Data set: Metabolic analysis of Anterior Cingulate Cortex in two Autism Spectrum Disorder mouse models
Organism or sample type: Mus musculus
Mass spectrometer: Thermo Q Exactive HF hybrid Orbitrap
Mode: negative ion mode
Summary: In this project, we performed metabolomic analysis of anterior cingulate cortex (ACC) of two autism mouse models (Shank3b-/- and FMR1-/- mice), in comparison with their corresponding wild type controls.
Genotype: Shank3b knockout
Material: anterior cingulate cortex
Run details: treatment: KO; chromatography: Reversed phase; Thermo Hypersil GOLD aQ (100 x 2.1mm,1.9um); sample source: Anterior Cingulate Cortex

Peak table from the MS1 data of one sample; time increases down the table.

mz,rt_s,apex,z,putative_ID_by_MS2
675.490,897,1.4e6,-,
395.230,898,2.3e7,-,
617.465,898,2.1e7,1,
829.663,898,2.9e6,1,
335.257,898,1.7e6,-,
907.640,898,1.3e6,1,
281.249,899,2.6e9,1,
282.167,899,4.9e6,-,
389.292,899,4.6e6,1,
343.267,899,4.5e6,1,
603.450,899,1.7e6,1,
901.682,899,1.2e6,-,
563.506,899,1.6e7,1,C36H67O4-
381.174,899,8.0e6,1,
585.488,899,7.5e6,1,C36H66NaO4-
363.253,899,5.2e6,1,
457.212,899,2.3e6,-,
365.238,899,2.2e6,-,
611.527,899,1.9e6,1,
458.210,899,1.7e6,1,
414.270,899,1.7e6,-,
263.035,899,1.6e6,-,
902.683,899,1.6e6,1,
221.023,899,1.5e6,-,
429.196,899,1.3e6,-,
218.032,900,3.4e6,-,
220.027,900,2.4e6,-,
415.266,900,2.4e6,-,
262.039,900,2.3e6,-,
217.035,900,2.0e6,-,
279.608,900,1.8e6,-,
261.042,900,1.4e6,-,
282.161,900,1.3e6,-,
219.028,901,2.6e6,-,
282.903,901,1.9e6,-,
640.349,901,1.6e6,1,
462.301,901,1.5e6,1,C23H46NO6P [M-H]-
599.322,902,7.4e6,1,LPI 18:0; C27H53O12P [M-H]-
281.170,902,4.9e6,-,
635.504,902,1.3e6,1,
331.265,902,2.4e8,1,
280.265,902,3.8e6,-,
471.210,903,1.4e6,1,
524.301,904,5.8e6,1,LPS 18:0; C24H48NO9P [M-H]-
748.531,904,1.9e6,1,C43H76NO7P [M-H]-
347.244,904,1.2e6,1,
269.249,907,1.8e7,1,
307.265,909,3.1e7,1,
480.311,910,5.3e6,1,
216.854,910,1.3e6,-,
357.281,913,2.0e6,1,
295.265,915,6.1e6,1,
343.141,915,2.5e6,1,
243.216,916,2.2e6,1,
917.482,917,3.0e6,2,
582.379,918,5.6e6,1,LPC 18:0; C26H54NO7P [M+CH3COO]-
283.346,919,1.7e6,1,
283.250,920,2.8e6,-,
333.281,920,2.7e6,1,
790.542,921,1.8e7,1,C45H78NO8P [M-H]-
283.264,922,4.8e8,1,
389.289,922,2.4e6,1,
365.268,922,1.8e6,1,
345.282,922,1.3e6,1,
624.559,926,2.4e6,1,
564.538,926,1.3e6,1,Cer 36:1;O2; C36H71NO3 [M-H]-
359.296,928,2.4e6,1,
453.254,928,2.0e6,1,
417.323,929,3.2e6,1,
309.281,930,3.9e7,1,
716.526,930,1.5e6,1,PE 34:1; C39H76NO8P [M-H]-
766.541,944,1.1e7,1,
857.522,947,1.7e6,1,
789.615,949,5.0e6,1,C43H86N2O8P-
792.577,953,2.2e7,1,
742.542,953,1.9e6,1,
808.574,954,2.1e6,1,
311.296,956,1.4e6,1,
892.610,960,2.9e6,1,PC 40:6; C48H84NO8P [M+CH3COO]-
685.404,961,3.5e6,1,
883.537,963,1.5e6,1,PI 38:5; C47H81O13P [M-H]-
337.312,964,2.9e6,1,
625.383,967,2.7e6,1,
673.483,967,1.8e6,1,PA 34:1; C37H71O8P [M-H]-
818.593,968,4.3e7,1,
834.589,968,4.6e6,1,
427.202,968,1.3e6,1,
335.209,969,8.1e6,1,
547.405,969,2.4e6,1,C30H59O6S-
639.399,969,2.0e6,1,
413.186,969,1.5e6,1,
607.427,970,8.8e6,1,C32H63O8S-
762.510,971,9.7e6,1,PE 38:6; C43H74NO8P [M-H]-
774.547,971,6.0e6,1,
868.610,979,5.0e6,1,PC 38:4; C46H84NO8P [M+CH3COO]-
846.625,979,2.8e6,1,PC 36:1; C44H86NO8P [M+CH3COO]-
700.531,981,1.8e6,1,C39H76NO7P [M-H]-
738.510,983,3.0e6,1,
788.523,983,2.7e6,1,PE 40:7; C45H76NO8P [M-H]-
562.522,985,2.8e6,1,C36H68NO3-
622.543,986,4.1e6,1,C38H72NO5-
844.610,990,3.6e6,1,PC 36:2; C44H84NO8P [M+CH3COO]-
750.547,991,2.8e6,1,C43H78NO7P [M-H]-
880.574,993,1.2e6,1,
864.578,994,1.2e7,1,PC 38:6; C46H80NO8P [M+CH3COO]-
764.523,998,2.1e6,1,
834.532,999,3.2e6,1,PS 40:6; C46H78NO10P [M-H]-
746.515,1002,5.8e6,1,
790.563,1005,2.4e6,1,
840.579,1007,2.7e6,1,
